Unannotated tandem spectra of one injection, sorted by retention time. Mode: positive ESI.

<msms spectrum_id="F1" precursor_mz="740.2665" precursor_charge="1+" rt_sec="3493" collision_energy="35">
<mz>426.390 433.349 443.284 459.201 508.286 525.298 570.339 575.319 593.335 611.355 647.262 665.428 722.275</mz>
<rel>2.8 11.3 2.7 2.1 4.9 3.2 15.2 5.8 32.2 53.2 9.3 21.0 100.0</rel>
</msms>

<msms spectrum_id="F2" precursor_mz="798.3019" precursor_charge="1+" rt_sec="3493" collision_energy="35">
<mz>275.251 377.212 453.279 548.469 576.244 633.375 651.332 669.184 705.444 736.416 780.462</mz>
<rel>2.8 2.3 2.5 2.2 11.8 2.5 49.6 10.2 6.8 4.7 100.0</rel>
</msms>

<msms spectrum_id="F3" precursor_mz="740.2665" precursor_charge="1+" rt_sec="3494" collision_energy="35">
<mz>426.312 433.286 434.257 443.204 459.231 465.259 490.330 508.303 518.235 525.248 570.316 571.239 575.344 576.343 593.319 594.390 611.343 612.340 647.310 648.288 665.385 666.365 722.360 723.294</mz>
<rel>2.0 11.6 2.7 3.4 3.2 2.2 2.0 3.7 2.2 2.7 17.0 3.7 6.5 2.8 28.3 13.3 56.6 18.9 7.7 2.4 19.8 7.5 100.0 24.9</rel>
</msms>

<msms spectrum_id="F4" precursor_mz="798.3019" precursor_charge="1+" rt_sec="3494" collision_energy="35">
<mz>275.269 377.257 453.307 506.327 576.354 633.418 634.367 651.385 652.413 669.284 705.371 736.477 780.384 781.419</mz>
<rel>2.5 3.2 2.1 2.3 9.4 2.6 2.1 45.8 6.6 13.0 7.1 4.9 100.0 16.8</rel>
</msms>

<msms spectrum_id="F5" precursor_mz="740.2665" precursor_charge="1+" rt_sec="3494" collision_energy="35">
<mz>433.319 434.335 507.304 509.318 570.341 571.317 576.475 577.513 593.576 594.421 595.358 611.515 612.333 613.360 648.278 665.652 666.372 667.424 705.328 723.297 724.331</mz>
<rel>3.7 5.7 2.5 2.5 3.2 8.9 5.8 2.4 5.0 40.0 6.6 9.5 43.0 10.1 4.7 2.5 13.8 4.0 2.5 100.0 11.5</rel>
</msms>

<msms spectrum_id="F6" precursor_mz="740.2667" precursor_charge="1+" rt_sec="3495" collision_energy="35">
<mz>433.332 443.238 508.238 525.341 570.271 575.319 593.312 611.341 647.238 665.349 722.306</mz>
<rel>7.9 2.4 2.6 2.2 10.5 5.0 23.4 37.9 6.2 15.6 100.0</rel>
</msms>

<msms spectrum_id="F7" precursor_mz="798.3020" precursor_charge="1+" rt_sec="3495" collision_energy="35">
<mz>275.238 377.197 506.313 548.356 576.314 633.329 651.394 669.232 705.418 736.492 762.392 780.368</mz>
<rel>2.1 3.8 2.3 3.0 9.8 2.5 41.9 10.8 7.8 4.8 2.4 100.0</rel>
</msms>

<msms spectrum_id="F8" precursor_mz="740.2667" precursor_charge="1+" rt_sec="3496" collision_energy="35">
<mz>433.297 434.361 443.207 459.306 508.370 518.372 525.285 566.336 570.294 571.342 575.332 576.340 593.372 594.369 611.384 612.329 647.371 665.396 666.507 722.360 723.346</mz>
<rel>10.2 2.4 2.7 2.3 2.4 2.5 2.2 2.3 12.8 3.8 5.0 3.0 25.4 16.7 48.7 15.6 5.6 15.7 5.8 100.0 34.2</rel>
</msms>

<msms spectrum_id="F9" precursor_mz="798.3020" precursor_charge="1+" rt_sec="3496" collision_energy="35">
<mz>275.218 377.280 506.232 548.385 576.310 651.358 652.380 669.296 705.372 736.491 780.396 781.464</mz>
<rel>2.5 3.1 2.4 2.5 8.7 39.9 8.4 10.8 6.7 5.6 100.0 24.2</rel>
</msms>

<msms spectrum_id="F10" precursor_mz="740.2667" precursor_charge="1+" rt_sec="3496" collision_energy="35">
<mz>433.274 434.290 570.278 571.371 572.415 576.190 577.274 593.625 594.386 595.336 611.326 612.337 613.351 648.213 666.413 667.458 705.419 723.307 724.355</mz>
<rel>3.2 4.5 2.8 6.1 2.2 6.2 3.1 4.6 32.2 7.4 5.4 33.7 8.5 4.1 9.7 2.7 3.1 100.0 13.6</rel>
</msms>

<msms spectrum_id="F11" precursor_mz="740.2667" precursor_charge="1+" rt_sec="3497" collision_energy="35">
<mz>433.287 508.256 518.351 570.355 575.450 593.350 611.341 647.317 665.371 722.331</mz>
<rel>7.4 2.4 2.0 7.7 3.7 22.8 29.1 5.1 10.4 100.0</rel>
</msms>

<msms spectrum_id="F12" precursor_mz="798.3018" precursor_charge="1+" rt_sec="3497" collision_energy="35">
<mz>275.127 377.258 576.403 633.469 651.381 669.291 705.333 736.457 762.473 780.422</mz>
<rel>2.1 2.7 7.9 2.1 42.7 8.3 9.0 5.0 2.4 100.0</rel>
</msms>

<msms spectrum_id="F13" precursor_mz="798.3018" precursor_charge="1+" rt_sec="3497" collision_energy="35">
<mz>275.243 377.254 506.292 548.323 576.295 634.420 651.376 652.465 669.322 670.342 705.394 736.461 780.436 781.450</mz>
<rel>2.3 3.3 3.0 2.2 8.0 2.4 40.3 9.6 11.8 2.6 7.4 6.1 100.0 26.4</rel>
</msms>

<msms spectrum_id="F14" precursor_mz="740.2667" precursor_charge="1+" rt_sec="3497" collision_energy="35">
<mz>433.255 443.265 508.335 525.329 570.270 571.426 575.340 576.452 593.326 594.375 611.372 612.402 647.325 665.381 666.315 722.355 723.326</mz>
<rel>7.4 2.9 2.5 2.1 10.6 2.3 2.8 2.0 24.2 16.8 35.1 13.4 4.1 11.7 4.0 100.0 42.2</rel>
</msms>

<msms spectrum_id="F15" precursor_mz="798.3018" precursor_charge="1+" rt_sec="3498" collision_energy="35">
<mz>377.247 506.320 577.321 651.519 652.399 653.437 669.449 670.305 671.265 706.309 737.474 781.398 782.421</mz>
<rel>2.4 2.1 7.5 9.0 30.8 7.2 2.2 8.2 2.2 7.2 5.3 100.0 24.3</rel>
</msms>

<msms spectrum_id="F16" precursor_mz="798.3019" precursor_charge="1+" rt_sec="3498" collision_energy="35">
<mz>377.270 548.321 576.279 651.420 669.376 705.496 736.610 762.357 780.419</mz>
<rel>2.9 2.7 8.8 40.0 8.9 7.2 4.6 2.3 100.0</rel>
</msms>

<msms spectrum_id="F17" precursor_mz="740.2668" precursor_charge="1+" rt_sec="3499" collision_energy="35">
<mz>433.349 508.283 570.246 575.227 593.312 610.416 611.427 647.316 665.436 722.341</mz>
<rel>5.7 2.3 6.1 3.8 20.0 2.2 23.8 4.7 9.5 100.0</rel>
</msms>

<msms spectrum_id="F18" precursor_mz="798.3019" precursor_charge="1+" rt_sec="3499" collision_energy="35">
<mz>275.215 377.166 548.264 576.377 651.391 652.407 669.285 705.352 736.427 780.414 781.402</mz>
<rel>2.0 2.8 2.3 7.6 37.2 3.7 10.8 7.2 5.8 100.0 11.5</rel>
</msms>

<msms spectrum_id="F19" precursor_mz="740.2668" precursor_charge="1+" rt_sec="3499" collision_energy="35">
<mz>433.294 443.263 570.276 575.395 576.420 593.371 594.362 611.346 612.345 647.347 665.376 666.473 722.317 723.340</mz>
<rel>5.5 2.1 6.1 2.4 2.4 19.8 15.3 26.9 9.0 3.0 9.3 2.4 100.0 36.7</rel>
</msms>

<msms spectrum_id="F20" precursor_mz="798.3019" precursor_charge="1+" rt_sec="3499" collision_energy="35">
<mz>377.165 577.297 651.528 652.409 653.367 669.437 670.312 671.321 706.410 737.481 781.418 782.400</mz>
<rel>2.1 6.0 7.9 29.7 8.1 2.2 8.6 2.2 6.5 5.1 100.0 24.4</rel>
</msms>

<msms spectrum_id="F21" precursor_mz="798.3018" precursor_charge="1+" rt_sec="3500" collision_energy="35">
<mz>377.157 548.254 576.312 633.355 634.421 651.347 669.185 705.452 736.432 780.450</mz>
<rel>3.0 2.2 9.7 2.2 2.1 40.8 10.4 8.1 5.9 100.0</rel>
</msms>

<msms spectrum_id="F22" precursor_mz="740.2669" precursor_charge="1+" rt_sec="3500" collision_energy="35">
<mz>433.346 508.277 570.313 575.429 592.898 593.527 611.264 647.468 665.340 722.320</mz>
<rel>7.0 2.2 5.7 3.4 5.5 15.7 26.4 3.3 8.6 100.0</rel>
</msms>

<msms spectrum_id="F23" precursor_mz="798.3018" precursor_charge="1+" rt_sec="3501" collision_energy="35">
<mz>377.228 506.250 548.286 576.323 651.375 652.365 669.297 705.368 736.494 780.391 781.419</mz>
<rel>3.0 2.3 2.1 8.6 39.0 5.1 11.7 7.6 5.9 100.0 17.4</rel>
</msms>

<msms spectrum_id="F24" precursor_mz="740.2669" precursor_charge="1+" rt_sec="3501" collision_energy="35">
<mz>320.254 433.282 449.322 570.274 571.338 575.294 576.473 577.436 593.406 594.493 611.327 612.395 647.362 665.364 666.455 722.392 723.356</mz>
<rel>3.3 6.9 2.5 7.3 2.2 3.4 3.2 2.1 21.2 29.6 30.6 13.0 4.2 10.5 4.2 100.0 67.2</rel>
</msms>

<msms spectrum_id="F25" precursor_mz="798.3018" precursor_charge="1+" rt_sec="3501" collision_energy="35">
<mz>377.158 576.273 577.331 651.322 652.346 653.465 669.478 670.316 671.272 706.324 737.507 781.452 782.390</mz>
<rel>2.1 2.0 6.4 6.9 32.0 8.7 2.2 9.0 2.2 6.7 5.5 100.0 24.5</rel>
</msms>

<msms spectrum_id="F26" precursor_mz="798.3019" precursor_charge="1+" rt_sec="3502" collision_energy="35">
<mz>275.246 377.183 548.345 576.385 651.440 669.336 705.338 736.481 780.404</mz>
<rel>2.1 2.3 2.1 8.1 39.1 7.6 7.7 5.8 100.0</rel>
</msms>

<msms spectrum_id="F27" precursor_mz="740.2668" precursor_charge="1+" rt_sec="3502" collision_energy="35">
<mz>318.035 433.247 570.279 575.385 593.253 610.259 611.427 647.393 665.343 722.301</mz>
<rel>2.3 8.2 6.5 3.4 25.6 2.5 29.0 2.9 10.2 100.0</rel>
</msms>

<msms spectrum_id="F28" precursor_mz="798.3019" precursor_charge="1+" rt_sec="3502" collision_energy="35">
<mz>377.211 506.321 548.383 576.365 651.407 652.331 669.320 670.428 705.386 736.482 762.409 780.427 781.471</mz>
<rel>3.5 2.6 2.2 8.8 38.9 6.8 11.9 2.2 6.7 6.3 2.3 100.0 21.5</rel>
</msms>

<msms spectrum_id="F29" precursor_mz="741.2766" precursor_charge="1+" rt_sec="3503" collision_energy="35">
<mz>320.116 433.253 434.347 443.178 449.323 570.339 575.313 576.349 577.302 593.310 594.432 611.369 612.387 647.343 665.386 666.502 705.372 722.315 723.377</mz>
<rel>3.9 8.1 2.1 2.1 3.4 6.8 3.1 3.4 2.0 22.0 39.0 27.9 15.4 3.3 11.5 4.3 2.6 100.0 75.7</rel>
</msms>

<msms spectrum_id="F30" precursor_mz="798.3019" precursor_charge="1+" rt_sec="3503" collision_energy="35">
<mz>377.184 577.374 651.568 652.424 653.388 669.712 670.390 706.391 737.481 781.400 782.434</mz>
<rel>2.2 7.3 7.1 30.8 7.2 3.5 7.7 5.9 5.6 100.0 20.9</rel>
</msms>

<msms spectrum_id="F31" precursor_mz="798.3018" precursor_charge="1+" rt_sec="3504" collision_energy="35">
<mz>377.180 576.280 651.368 669.254 705.391 736.562 762.436 780.406</mz>
<rel>3.2 7.9 38.7 8.0 7.5 5.0 2.3 100.0</rel>
</msms>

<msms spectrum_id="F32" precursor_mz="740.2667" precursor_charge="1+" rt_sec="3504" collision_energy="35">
<mz>318.127 433.346 443.253 508.388 570.387 575.348 592.488 593.395 611.272 647.255 665.448 722.298</mz>
<rel>3.9 10.6 2.4 2.0 9.1 5.4 3.3 27.8 39.9 4.8 14.8 100.0</rel>
</msms>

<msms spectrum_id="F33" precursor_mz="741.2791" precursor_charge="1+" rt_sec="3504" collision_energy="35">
<mz>275.266 320.259 396.308 433.307 434.370 443.212 449.308 491.438 508.316 525.281 566.291 570.289 575.427 576.407 577.385 593.373 594.387 611.374 612.323 647.333 665.385 666.460 705.365 722.363 723.368</mz>
<rel>2.4 3.6 3.0 7.2 2.8 2.8 3.5 2.1 2.8 2.4 2.4 7.3 4.4 4.4 2.8 23.2 45.5 37.1 20.1 4.4 10.8 3.9 3.1 100.0 77.0</rel>
</msms>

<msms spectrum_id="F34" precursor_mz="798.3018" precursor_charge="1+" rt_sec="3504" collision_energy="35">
<mz>377.315 506.275 548.365 576.288 651.361 652.391 669.279 705.389 736.480 762.412 780.418 781.401</mz>
<rel>3.1 2.2 2.2 7.4 38.8 3.4 11.8 7.1 5.2 2.1 100.0 10.0</rel>
</msms>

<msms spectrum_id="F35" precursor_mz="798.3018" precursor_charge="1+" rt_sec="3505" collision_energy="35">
<mz>377.199 577.380 651.554 652.408 653.386 669.520 670.328 671.383 706.382 737.470 781.447 782.388</mz>
<rel>2.7 6.4 9.2 30.2 9.3 2.2 8.4 2.3 7.0 5.9 100.0 24.7</rel>
</msms>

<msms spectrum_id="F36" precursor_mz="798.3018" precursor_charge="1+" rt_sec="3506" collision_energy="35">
<mz>275.321 377.241 576.319 651.368 669.355 705.439 736.443 780.380</mz>
<rel>2.7 2.7 8.6 40.0 10.0 7.5 6.1 100.0</rel>
</msms>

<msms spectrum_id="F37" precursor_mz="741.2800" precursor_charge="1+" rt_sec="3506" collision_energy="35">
<mz>275.288 307.098 320.214 379.126 396.323 433.266 443.259 449.345 525.289 565.266 566.422 570.380 575.288 576.400 577.498 593.391 594.361 611.284 612.345 647.299 665.374 666.483 705.386 722.325 723.376</mz>
<rel>4.8 2.2 4.0 3.6 5.5 6.7 2.4 5.1 2.6 2.4 2.8 6.0 2.6 6.3 3.3 18.8 68.0 25.5 19.2 2.2 9.7 4.1 2.6 64.3 100.0</rel>
</msms>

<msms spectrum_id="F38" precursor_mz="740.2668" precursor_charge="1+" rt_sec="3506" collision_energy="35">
<mz>318.121 433.268 443.281 482.300 508.245 525.312 570.325 575.368 593.286 610.678 611.392 647.311 665.424 722.380</mz>
<rel>4.3 16.5 4.6 2.0 4.1 2.2 12.3 5.9 36.6 8.2 51.7 6.3 22.6 100.0</rel>
</msms>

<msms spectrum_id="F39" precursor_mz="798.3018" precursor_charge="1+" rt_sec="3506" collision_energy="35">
<mz>377.177 506.330 548.262 576.281 651.357 652.371 669.272 705.328 736.446 762.422 780.420 781.431</mz>
<rel>3.4 2.6 2.0 8.2 40.2 6.0 12.8 6.7 5.1 2.3 100.0 16.6</rel>
</msms>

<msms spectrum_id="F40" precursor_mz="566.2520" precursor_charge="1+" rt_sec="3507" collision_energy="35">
<mz>241.242 271.097 272.052 273.189 370.266 388.265 398.271 400.196 401.357 402.177 419.279 433.205 434.245 436.322 437.312 473.355 475.294 491.360 504.461 530.409 548.274</mz>
<rel>4.3 8.2 5.5 3.5 4.6 2.4 3.0 3.0 3.6 2.4 27.4 5.1 2.7 3.6 2.9 26.4 2.0 2.2 8.9 3.4 100.0</rel>
</msms>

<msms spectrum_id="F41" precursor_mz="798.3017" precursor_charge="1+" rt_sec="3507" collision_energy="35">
<mz>275.205 377.084 548.446 576.376 633.300 634.395 651.358 669.316 705.315 736.545 762.343 780.396</mz>
<rel>2.3 2.9 2.8 8.9 2.1 2.6 45.6 11.7 6.8 4.5 2.6 100.0</rel>
</msms>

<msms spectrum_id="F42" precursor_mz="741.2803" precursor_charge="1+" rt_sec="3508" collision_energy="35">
<mz>275.268 307.243 320.190 379.241 396.206 433.392 449.337 507.418 525.266 565.304 566.403 570.276 575.304 576.307 577.322 593.484 594.362 611.373 612.362 665.354 666.508 705.421 722.307 723.356</mz>
<rel>6.8 3.2 3.5 5.6 10.2 8.0 3.7 2.7 3.5 3.1 5.3 5.9 2.9 8.4 3.7 19.1 81.4 25.6 24.7 8.3 4.3 3.0 42.8 100.0</rel>
</msms>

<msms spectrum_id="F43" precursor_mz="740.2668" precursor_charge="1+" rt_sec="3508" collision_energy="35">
<mz>308.159 318.281 415.369 433.298 441.237 443.284 459.193 482.394 495.181 508.341 518.237 525.303 557.298 570.345 575.306 592.229 593.428 611.281 647.253 665.330 704.505 722.261 723.213</mz>
<rel>2.7 3.9 2.5 27.2 2.0 7.1 2.2 3.4 2.4 6.5 3.1 3.2 2.8 15.9 10.0 4.2 46.9 100.0 6.4 33.8 2.7 85.8 2.2</rel>
</msms>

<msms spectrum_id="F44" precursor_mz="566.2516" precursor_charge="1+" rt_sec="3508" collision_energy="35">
<mz>241.225 247.214 271.075 272.203 273.177 370.272 398.233 401.329 402.303 419.322 433.227 436.339 437.331 473.337 490.287 504.413 530.354 548.274</mz>
<rel>5.0 2.1 8.1 4.7 3.2 4.9 2.8 4.9 2.6 33.9 3.8 4.3 4.2 23.6 2.3 8.2 4.9 100.0</rel>
</msms>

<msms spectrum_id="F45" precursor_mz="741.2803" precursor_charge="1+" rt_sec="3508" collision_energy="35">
<mz>275.189 307.146 320.157 379.086 396.233 449.256 525.287 565.318 566.388 571.360 576.364 577.335 594.327 595.317 612.262 613.339 666.312 679.451 705.345 723.383 724.386</mz>
<rel>7.7 3.2 4.7 8.8 17.3 4.1 4.7 3.3 5.5 2.2 9.3 5.8 100.0 19.3 31.4 5.9 3.0 3.6 3.1 88.9 19.4</rel>
</msms>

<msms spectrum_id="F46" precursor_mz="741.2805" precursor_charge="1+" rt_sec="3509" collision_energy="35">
<mz>275.176 286.162 307.115 320.265 379.205 396.231 433.312 434.331 449.162 507.239 525.283 548.471 565.353 566.442 570.236 576.420 577.424 593.630 594.376 611.370 612.282 665.454 666.472 679.598 722.511 723.421</mz>
<rel>7.8 2.2 4.7 3.3 10.2 14.4 4.7 2.8 2.9 2.4 5.1 3.0 3.8 6.4 3.7 9.8 3.9 16.3 100.0 16.9 24.3 3.1 2.8 2.6 22.3 71.6</rel>
</msms>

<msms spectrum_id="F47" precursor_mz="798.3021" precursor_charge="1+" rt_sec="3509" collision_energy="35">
<mz>275.256 377.253 506.289 548.500 576.382 633.335 651.332 668.535 669.331 705.443 736.512 780.375</mz>
<rel>2.1 3.0 2.2 2.6 8.9 2.4 52.5 2.3 12.3 7.2 4.6 100.0</rel>
</msms>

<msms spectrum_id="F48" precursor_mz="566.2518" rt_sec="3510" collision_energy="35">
<mz>241.156 243.135 271.050 272.185 273.185 275.204 316.197 370.304 398.188 401.317 402.385 419.286 433.133 434.281 435.194 436.264 437.347 445.237 473.273 490.292 491.416 504.292 530.443 547.669 548.410</mz>
<rel>4.1 2.3 9.2 3.7 3.9 2.2 2.1 8.0 5.1 5.5 2.8 42.1 3.9 2.1 2.0 5.6 5.0 2.3 30.0 3.3 3.0 12.0 4.7 12.7 100.0</rel>
</msms>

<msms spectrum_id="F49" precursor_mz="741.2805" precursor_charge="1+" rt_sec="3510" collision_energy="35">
<mz>275.143 286.273 307.089 320.153 379.083 396.225 449.279 507.336 525.310 548.327 565.550 566.398 576.391 577.326 594.366 595.344 611.591 612.291 613.390 666.345 705.383 723.346 724.373</mz>
<rel>8.1 2.3 4.0 3.7 10.3 16.2 3.4 2.5 5.9 2.4 4.3 5.3 11.0 4.5 100.0 11.7 2.4 25.4 4.4 2.4 3.0 81.1 10.6</rel>
</msms>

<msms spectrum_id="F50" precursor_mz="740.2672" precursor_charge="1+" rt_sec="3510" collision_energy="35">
<mz>308.162 415.383 433.292 441.080 443.227 465.242 482.227 508.215 518.268 525.195 565.439 566.403 570.320 575.236 592.661 593.459 610.426 611.332 647.418 665.459 677.444 722.318</mz>
<rel>3.1 2.3 33.4 2.3 8.6 2.7 2.2 7.2 2.4 2.4 3.1 2.8 13.9 8.1 9.6 50.0 9.4 100.0 6.1 36.1 2.3 79.8</rel>
</msms>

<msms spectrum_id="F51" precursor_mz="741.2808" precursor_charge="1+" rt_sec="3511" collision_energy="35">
<mz>275.163 286.206 289.198 307.151 320.201 379.151 396.366 433.396 449.275 507.338 525.333 548.371 565.367 566.356 576.415 577.355 593.614 594.341 611.638 612.346 665.345 722.318 723.390</mz>
<rel>8.0 2.3 2.0 4.8 2.4 9.6 14.6 4.0 2.3 2.8 5.5 2.3 3.6 8.6 11.1 5.0 11.5 100.0 15.4 18.4 3.6 12.5 72.2</rel>
</msms>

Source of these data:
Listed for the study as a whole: Petroselinum crispum, blank sample
Instrument: LTQ-FT (Thermo Fisher Scientific)
Sample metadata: treatment: cultivation shelf grown; tissue: root; organism: Petroselinum crispum; cultivar: Paramount
Data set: LC-MS analysis of parsley
